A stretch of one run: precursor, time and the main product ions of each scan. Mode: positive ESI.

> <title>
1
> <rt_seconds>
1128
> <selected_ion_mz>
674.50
Mass,I
184.072,58.1
429.087,49.0
585.381,30.8
599.241,23.9
616.175,53.7
650.412,29.3
651.269,23.4
651.473,27.6
652.413,57.8
653.385,36.8
654.127,29.3
654.439,28.4
655.321,53.8
655.417,26.7
656.336,56.3
657.198,31.9
657.338,44.5
658.374,37.7
659.392,45.5
660.414,22.6
661.327,100.0
661.402,47.2
662.425,27.0
663.422,51.5
664.454,74.5
665.356,25.3
665.445,50.0
666.459,31.3
667.406,22.8
669.301,29.6
670.420,23.7

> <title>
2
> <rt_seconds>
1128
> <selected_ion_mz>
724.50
Mass,I
184.073,100.0
381.113,19.0
399.249,23.2
437.204,18.6
441.173,11.5
585.375,12.8
586.385,12.2
587.389,16.3
623.339,20.6
624.356,15.8
700.400,16.7
701.357,29.7
701.553,14.6
702.384,19.5
703.373,19.6
703.565,30.2
704.469,19.1
705.345,12.8
708.495,29.8
710.355,14.5
711.399,10.7
711.470,14.6
712.460,11.8
713.312,10.7
714.548,12.3
716.517,17.5
717.356,20.9
717.552,24.9
718.432,17.5
718.557,19.2
719.414,18.1
720.502,22.6
721.420,11.3
722.504,17.0

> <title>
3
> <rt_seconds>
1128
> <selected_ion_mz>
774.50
Mass,I
184.072,100.0
421.226,18.1
422.234,14.5
437.201,44.4
438.203,12.7
467.257,11.2
750.539,16.1
751.573,16.5
752.494,30.9
753.480,21.3
754.449,13.4
756.546,56.1
757.417,13.4
757.542,38.6
758.216,22.6
758.549,15.5
759.238,25.0
760.212,21.4
760.572,19.4
761.368,9.5
763.434,30.2
764.415,12.3
765.341,13.9
766.411,12.0
766.512,9.5
767.495,11.9
768.504,10.8
768.573,11.5
769.489,13.6
769.591,9.9
770.513,12.8
771.436,10.8
771.514,15.5
772.497,18.4

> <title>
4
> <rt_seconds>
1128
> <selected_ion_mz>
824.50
Mass,I
184.074,32.8
227.200,7.3
399.250,29.7
400.253,7.3
421.233,42.0
422.241,14.1
437.206,87.2
438.212,21.9
439.214,7.9
801.403,8.3
802.471,6.7
803.395,9.6
803.478,7.6
804.443,6.3
804.547,15.3
805.478,8.4
805.544,10.4
806.563,100.0
807.456,33.3
807.572,44.8
808.474,11.1
808.566,21.5
808.742,8.0
809.465,7.7
810.555,7.0
812.484,7.4
812.546,7.1
813.493,7.7
813.564,10.0
817.455,13.1
818.505,12.1
819.457,11.1
820.513,47.9
821.534,41.9
822.500,10.5
824.498,7.8

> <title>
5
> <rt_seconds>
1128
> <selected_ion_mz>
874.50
Mass,I
421.232,31.8
437.205,90.8
467.265,27.6
483.238,56.2
579.248,19.8
599.493,36.8
605.544,23.5
676.395,33.2
720.375,22.1
851.334,21.1
851.471,100.0
852.478,81.5
853.487,38.7
854.576,31.9
855.458,24.0
856.501,20.0
857.476,54.7
859.489,26.6
860.603,26.6
861.436,45.6
861.539,30.7
862.459,34.6
862.595,40.2
863.492,24.0
863.610,42.9
865.523,34.7
865.607,21.3
866.562,18.7
869.478,18.9
870.492,31.0
870.577,18.7
871.557,39.0

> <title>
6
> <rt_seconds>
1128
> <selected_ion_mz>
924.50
Mass,I
437.202,70.4
467.262,64.0
483.233,79.9
505.215,58.8
606.520,45.4
627.515,63.4
628.542,50.8
694.382,39.7
750.327,41.4
754.325,71.7
797.218,57.2
901.595,53.1
903.429,38.0
905.532,65.9
906.268,73.4
906.497,53.2
907.539,81.2
908.570,40.6
908.854,35.3
909.454,35.4
909.563,48.3
910.604,40.7
911.524,66.3
912.291,40.5
912.453,45.5
913.492,61.0
914.465,50.6
916.558,50.8
917.654,38.4
918.583,100.0
919.468,84.8
921.525,40.6
922.014,84.1
922.458,40.7
922.619,51.2
924.491,61.6

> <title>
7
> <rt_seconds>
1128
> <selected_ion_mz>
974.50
Mass,I
438.201,35.5
483.235,56.8
505.217,39.9
521.193,42.4
858.217,35.5
952.000,59.3
952.190,44.5
952.451,67.3
953.204,39.7
954.524,44.8
955.556,100.0
956.150,34.9
956.459,54.5
957.581,42.4
957.888,37.5
958.145,42.5
958.518,47.3
958.666,45.0
959.011,39.7
960.572,54.6
961.568,79.7
962.634,82.4
963.593,59.7
964.354,39.8
964.506,39.8
964.636,47.4
965.545,49.9
966.652,87.6
967.231,39.8
968.384,39.9
968.459,40.4
968.696,44.9
969.523,62.6
970.517,57.8
971.584,65.4
972.128,70.3

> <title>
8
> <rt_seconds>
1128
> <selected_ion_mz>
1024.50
Mass,I
483.236,22.5
522.187,29.2
564.297,36.2
605.102,77.4
671.281,28.5
674.401,26.6
972.141,31.7
980.901,37.1
1001.451,37.5
1002.380,27.1
1002.597,48.2
1003.245,48.2
1003.539,32.2
1004.733,26.8
1006.529,61.9
1006.653,48.3
1008.465,100.0
1009.601,26.9
1011.603,26.9
1012.484,40.8
1013.499,26.9
1014.368,40.7
1014.781,32.3
1015.418,75.5
1016.505,37.8
1017.538,27.0
1019.560,27.0
1021.626,27.1

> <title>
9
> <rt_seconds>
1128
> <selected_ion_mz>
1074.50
Mass,I
586.348,41.3
906.263,40.7
992.145,42.6
1050.600,73.0
1050.875,36.5
1051.601,33.2
1052.732,43.8
1052.853,36.5
1053.504,59.2
1053.625,73.7
1054.541,73.1
1055.412,73.2
1055.597,36.8
1057.470,51.3
1058.460,36.6
1059.637,29.3
1060.599,44.0
1060.961,73.4
1061.136,36.7
1062.866,36.7
1063.616,100.0
1063.778,29.4
1065.667,29.4
1066.609,89.0
1066.737,36.8
1067.633,88.3
1068.599,59.1
1069.359,74.1
1069.528,33.4
1069.676,70.3
1070.440,36.9
1071.507,44.6
1071.630,59.0
1072.011,29.5

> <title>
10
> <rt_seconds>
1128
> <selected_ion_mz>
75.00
Mass,I
51.023,2.2
53.001,15.4
53.038,4.2
55.053,4.5
56.049,2.3
58.028,3.5
58.062,3.3
59.048,100.0
60.047,12.7
60.079,5.3
61.027,14.3
65.038,2.5
69.044,20.2
70.063,5.1
72.081,6.8
73.065,2.9

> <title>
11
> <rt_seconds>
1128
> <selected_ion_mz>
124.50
Mass,I
51.024,6.5
53.038,5.5
55.055,5.8
57.067,5.0
58.065,58.3
59.049,30.4
59.072,11.4
61.030,3.5
65.039,18.9
67.056,4.9
69.070,4.8
70.065,5.3
72.081,13.2
73.067,23.4
77.038,7.7
78.038,5.3
79.055,5.4
89.060,4.3
91.057,6.6
92.054,4.9
93.032,3.5
93.059,13.4
94.033,4.1
100.078,6.1
107.076,7.5
108.082,9.7
109.012,4.4
113.110,3.2
114.093,4.8
117.068,6.0
118.048,4.1
118.086,100.0
119.089,7.7
121.027,10.7
121.087,6.0
122.099,13.7

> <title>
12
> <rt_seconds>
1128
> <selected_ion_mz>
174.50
Mass,I
57.069,9.9
67.054,9.7
70.064,9.1
77.040,25.0
79.055,9.4
91.054,15.3
93.064,15.1
102.091,13.6
105.033,27.1
105.070,8.9
107.050,19.9
117.065,12.0
119.085,16.0
121.074,9.8
123.117,9.6
128.060,14.1
131.080,10.9
133.062,8.9
135.044,28.9
135.101,14.8
136.055,9.6
142.070,9.5
149.023,33.2
150.029,11.3
156.090,12.7
158.097,27.4
158.154,100.0
159.159,11.7
160.111,11.3
161.099,9.7
162.114,15.1
163.040,14.3
163.075,13.5
165.075,10.6
170.094,12.9
172.104,11.7

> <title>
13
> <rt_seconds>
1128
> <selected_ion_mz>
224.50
Mass,I
57.069,8.9
69.069,8.7
73.063,12.3
81.069,10.7
91.053,18.2
93.069,14.8
95.084,9.5
117.069,9.7
119.086,11.2
121.062,10.1
129.069,9.9
141.000,12.1
145.098,11.7
147.116,10.6
149.022,64.1
149.130,9.1
151.110,19.5
155.068,12.7
159.065,18.4
161.093,24.3
165.053,17.7
173.086,11.1
177.127,10.6
195.146,10.0
203.133,16.3
204.139,12.9
205.157,100.0
206.161,18.0
207.031,12.1
207.172,20.2
213.155,12.7
214.091,13.5
217.107,20.3
218.115,11.3
219.172,13.2
220.180,32.3

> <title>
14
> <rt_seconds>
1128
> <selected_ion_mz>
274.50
Mass,I
57.071,4.0
67.054,2.2
81.070,4.3
95.086,2.9
109.103,2.0
119.088,2.0
121.030,4.4
133.102,3.0
135.116,2.5
147.119,2.1
149.024,100.0
150.028,10.3
151.113,2.5
161.094,2.9
161.135,2.6
201.049,6.3
205.087,6.1
235.173,2.9
256.301,7.6
263.235,2.6
269.220,3.6
270.316,4.3
271.181,2.1

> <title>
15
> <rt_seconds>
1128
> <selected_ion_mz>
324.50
Mass,I
91.055,7.9
95.085,5.3
105.033,20.8
109.102,7.1
112.895,7.3
119.087,5.0
131.083,4.3
147.080,16.7
163.076,100.0
164.078,10.3
199.169,4.3
247.219,4.4
259.217,4.8
263.234,5.2
265.220,4.9
267.189,4.5
269.211,5.4
277.214,8.1
279.228,5.8
283.190,4.5
287.229,4.4
295.224,4.9
301.142,4.5
304.302,22.3
305.248,8.1
305.301,7.6
306.258,4.3
307.255,6.1
309.247,5.6
311.269,7.2
312.330,4.4
313.241,11.5
314.244,4.7
315.227,5.5
317.113,5.9
317.214,11.4

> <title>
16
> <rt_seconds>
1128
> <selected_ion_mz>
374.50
Mass,I
57.069,8.1
85.028,3.9
101.096,9.4
105.032,15.8
143.011,4.6
149.024,8.2
163.075,100.0
164.079,13.6
199.073,55.0
200.075,3.0
243.102,2.9
257.074,8.5
285.227,2.9
287.239,3.6
299.162,67.3
300.166,12.3
301.249,6.9
303.236,3.6
305.248,8.5
317.246,3.6
319.267,4.0
323.253,2.9
329.247,16.8
330.251,3.4
339.261,3.4
341.269,4.1
343.154,8.3
347.260,16.5
348.258,3.5
351.196,3.2
355.075,3.2
355.283,8.1
363.258,3.2
365.139,15.7
365.270,7.3
366.292,3.4

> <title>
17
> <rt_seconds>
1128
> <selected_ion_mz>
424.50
Mass,I
85.026,21.6
197.083,14.9
199.072,17.9
241.070,18.4
275.198,12.2
297.129,12.4
299.160,25.9
300.162,20.4
355.267,12.1
371.206,20.5
373.293,14.7
375.295,15.7
385.307,18.0
391.288,21.8
392.288,12.2
393.305,17.7
399.250,74.5
400.254,64.3
400.343,100.0
401.252,39.7
401.344,72.6
403.228,42.3
403.316,17.4
405.238,15.8
408.291,13.5
409.198,15.4
409.291,29.5
410.299,21.8
411.255,36.3
411.318,14.9
412.249,12.2
417.298,35.6
419.241,23.4
421.234,77.6
421.334,14.6
422.243,14.8

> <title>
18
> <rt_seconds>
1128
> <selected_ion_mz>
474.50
Mass,I
169.048,20.7
184.072,16.7
195.065,29.6
223.057,32.0
241.069,84.4
297.131,68.7
341.014,24.2
369.190,20.0
371.206,71.5
372.207,22.7
399.285,18.1
401.312,17.9
417.300,20.1
419.314,16.1
429.087,16.1
429.331,16.4
435.319,16.8
437.329,15.0
443.303,15.4
445.115,23.4
445.282,34.4
445.330,19.4
446.290,18.3
447.344,21.4
457.203,18.0
457.290,24.3
459.308,15.0
461.323,34.2
462.319,21.4
463.335,43.3
464.319,22.9
465.251,29.1
465.356,27.2
467.263,100.0
468.257,31.2
471.340,15.7

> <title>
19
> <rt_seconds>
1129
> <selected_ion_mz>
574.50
Mass,I
341.303,36.2
501.392,16.7
517.388,16.1
533.388,15.2
535.400,12.6
550.632,13.7
551.328,12.8
551.405,23.5
552.318,17.3
553.344,61.2
554.345,34.8
556.363,17.6
557.269,22.2
557.376,15.3
559.314,27.0
559.375,17.0
559.468,19.2
560.314,15.9
560.415,33.6
561.325,41.5
562.431,14.1
563.344,48.8
564.357,16.2
564.426,17.4
565.331,39.9
567.151,21.8
567.346,13.6
569.157,11.8
569.322,100.0
570.328,52.6
571.338,51.4
572.346,27.6

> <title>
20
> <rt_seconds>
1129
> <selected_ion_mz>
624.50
Mass,I
221.085,15.6
281.051,16.0
341.306,52.1
355.071,64.8
356.071,33.9
357.066,12.9
401.341,21.6
429.336,31.8
447.351,17.7
565.317,15.8
567.381,12.8
583.327,30.7
589.456,15.8
601.331,15.0
602.371,19.5
603.417,27.8
604.370,17.8
605.356,27.6
606.353,15.0
607.363,30.1
609.414,22.1
610.186,100.0
610.449,13.8
611.187,76.2
612.181,52.5
613.183,29.2
613.322,13.0
614.194,16.5
615.209,12.3
616.179,62.6
617.177,24.3
617.368,22.8
619.382,56.3
620.318,12.1
620.425,81.8
621.417,60.8

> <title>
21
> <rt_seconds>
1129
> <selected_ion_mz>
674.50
Mass,I
184.072,57.0
227.199,30.8
341.022,30.1
381.107,24.3
429.085,46.2
430.092,35.2
431.081,34.4
578.364,29.0
585.377,36.6
600.465,25.9
616.172,86.2
617.167,24.4
650.421,44.0
651.302,28.0
651.450,25.0
653.429,26.0
655.319,29.1
657.367,45.6
659.380,36.8
660.399,59.1
661.336,100.0
662.343,43.8
663.415,66.1
664.469,83.8
665.398,24.4
665.468,39.9
666.382,25.4
671.389,25.4

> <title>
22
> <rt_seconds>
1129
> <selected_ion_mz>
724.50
Mass,I
184.072,100.0
227.201,15.2
381.105,21.0
382.105,13.7
437.204,17.4
586.389,12.7
623.332,15.4
701.301,13.9
701.392,25.6
701.544,16.3
703.357,14.0
703.569,19.8
705.337,13.9
705.565,17.5
706.365,16.9
706.440,11.7
708.478,32.2
709.415,18.6
709.496,14.1
710.470,11.7
711.429,35.7
714.456,21.1
715.383,17.0
716.515,25.2
717.472,14.7
717.556,16.4
718.564,17.1
719.427,13.0
720.532,14.1

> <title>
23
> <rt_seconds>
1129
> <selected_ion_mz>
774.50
Mass,I
184.072,100.0
227.200,14.1
399.250,16.3
421.231,23.3
437.209,41.1
438.214,9.4
575.466,14.4
576.497,10.8
752.503,27.3
753.515,14.6
754.541,17.3
756.540,56.5
757.551,39.5
758.231,27.6
758.484,11.0
758.560,21.1
759.213,27.6
759.555,12.8
760.223,28.9
760.586,12.4
761.479,11.5
762.506,16.5
763.418,31.8
764.434,25.3
766.422,11.9
767.481,17.5
768.442,16.6
768.523,14.3
769.336,14.8
769.468,11.0
770.508,17.6
772.414,10.6

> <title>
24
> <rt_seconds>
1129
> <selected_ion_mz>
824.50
Mass,I
184.073,34.9
399.250,20.1
421.229,30.5
437.205,73.2
438.206,11.9
439.211,12.4
577.517,9.2
621.486,9.2
761.456,8.7
800.557,9.9
801.425,9.8
801.520,11.0
802.561,10.2
804.560,21.7
805.545,12.1
806.570,100.0
807.448,42.3
807.581,53.1
808.476,12.1
808.569,19.6
809.470,7.8
809.571,7.4
811.495,11.2
812.462,10.6
812.543,7.5
813.523,7.1
814.510,8.4
815.459,8.1
816.583,8.4
817.495,8.1
818.483,11.2
819.487,14.1
820.523,65.6
821.361,6.6
821.535,25.4
822.525,17.5

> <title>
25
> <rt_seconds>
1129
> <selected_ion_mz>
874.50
Mass,I
421.231,37.7
437.202,64.7
467.265,16.7
483.233,24.3
484.243,20.2
521.196,21.9
534.311,15.2
577.185,15.8
603.539,15.4
604.481,24.5
655.473,16.0
669.455,14.3
673.452,20.1
736.332,15.9
851.468,100.0
852.477,47.3
852.802,17.1
853.470,23.6
853.772,21.4
853.829,16.1
854.342,23.7
856.264,16.2
856.952,19.3
857.550,32.2
861.452,25.7
861.509,21.5
862.611,34.5
864.011,16.2
864.493,30.4
864.556,17.2
865.486,23.6
866.525,21.5
870.526,32.4
871.534,27.1
872.408,15.1
872.544,30.5

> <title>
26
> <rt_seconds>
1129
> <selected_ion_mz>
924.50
Mass,I
467.267,70.5
483.236,49.9
503.209,48.8
521.193,79.1
680.395,51.4
712.361,52.2
750.340,45.9
796.343,49.7
800.321,53.1
810.335,55.8
886.255,55.6
901.613,71.0
902.484,100.0
903.391,47.1
903.547,82.7
905.499,56.2
906.208,53.3
907.747,82.6
908.267,62.5
908.529,53.6
908.854,59.0
909.594,53.3
910.534,68.5
912.561,47.5
914.445,95.3
916.283,47.7
916.557,56.5
917.454,83.0
918.596,92.5
919.450,53.4
919.559,54.0
919.621,65.5
922.000,92.7
922.185,44.9

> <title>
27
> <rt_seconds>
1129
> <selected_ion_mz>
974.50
Mass,I
437.201,31.7
468.572,36.4
505.211,45.4
521.194,94.7
546.314,37.4
553.311,31.5
900.198,35.3
924.099,35.6
954.556,41.4
955.523,59.6
956.359,51.8
956.573,33.8
957.555,72.8
958.620,57.0
960.145,73.0
962.474,49.6
962.612,75.5
963.379,46.8
964.506,59.9
964.676,31.5
965.453,36.4
966.171,41.7
966.446,34.2
966.621,72.9
966.720,55.1
967.232,62.7
967.442,41.7
967.535,41.9
967.661,100.0
968.488,78.2
970.648,52.5
971.515,31.6
972.454,36.5
972.598,47.0

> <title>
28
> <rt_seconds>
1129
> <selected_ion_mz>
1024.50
Mass,I
437.203,29.5
558.265,37.9
607.101,39.6
616.183,49.9
617.184,34.9
944.162,40.3
966.930,56.2
1001.567,89.6
1002.353,44.5
1003.429,57.2
1003.592,38.4
1003.641,44.8
1004.272,38.1
1005.127,31.8
1007.493,76.4
1008.468,41.7
1008.551,31.9
1008.618,51.0
1009.430,31.9
1010.534,57.4
1011.481,32.1
1011.609,57.4
1012.625,41.6
1013.535,100.0
1015.514,57.5
1015.636,51.1
1016.630,48.2
1017.646,57.6
1019.185,38.4
1019.402,51.2
1019.630,44.8
1022.664,38.5

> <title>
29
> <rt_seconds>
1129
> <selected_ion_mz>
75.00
Mass,I
51.023,3.0
53.001,15.4
53.036,5.4
55.052,3.1
57.064,2.1
58.029,2.5
59.048,100.0
60.049,8.7
60.081,8.9
61.028,10.4
65.037,3.7
69.043,11.1
70.034,2.3
70.064,7.7
72.044,3.5
72.078,5.5

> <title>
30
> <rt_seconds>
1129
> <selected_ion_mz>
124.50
Mass,I
55.016,4.5
55.054,5.0
57.058,4.6
58.028,5.0
58.064,66.2
59.049,38.8
59.072,25.4
61.035,6.3
64.927,5.5
65.038,20.5
67.045,9.9
70.065,9.3
72.081,20.4
73.065,19.3
74.059,4.0
77.037,13.3
79.053,8.7
81.042,4.8
84.046,4.3
89.060,3.8
91.053,10.0
93.037,4.6
94.067,6.9
95.048,5.6
100.075,7.7
107.071,6.9
108.076,12.6
109.010,6.7
114.090,13.0
116.066,5.8
118.086,100.0
119.088,9.3
120.080,7.8
121.028,17.4
121.087,8.1
122.095,17.5

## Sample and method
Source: Homo sapiens
Instrument: TripleTOF 5600+
Material: serum
Clinical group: NASH with hepatocellular carcinoma
Method: SWATH positive mode
Title: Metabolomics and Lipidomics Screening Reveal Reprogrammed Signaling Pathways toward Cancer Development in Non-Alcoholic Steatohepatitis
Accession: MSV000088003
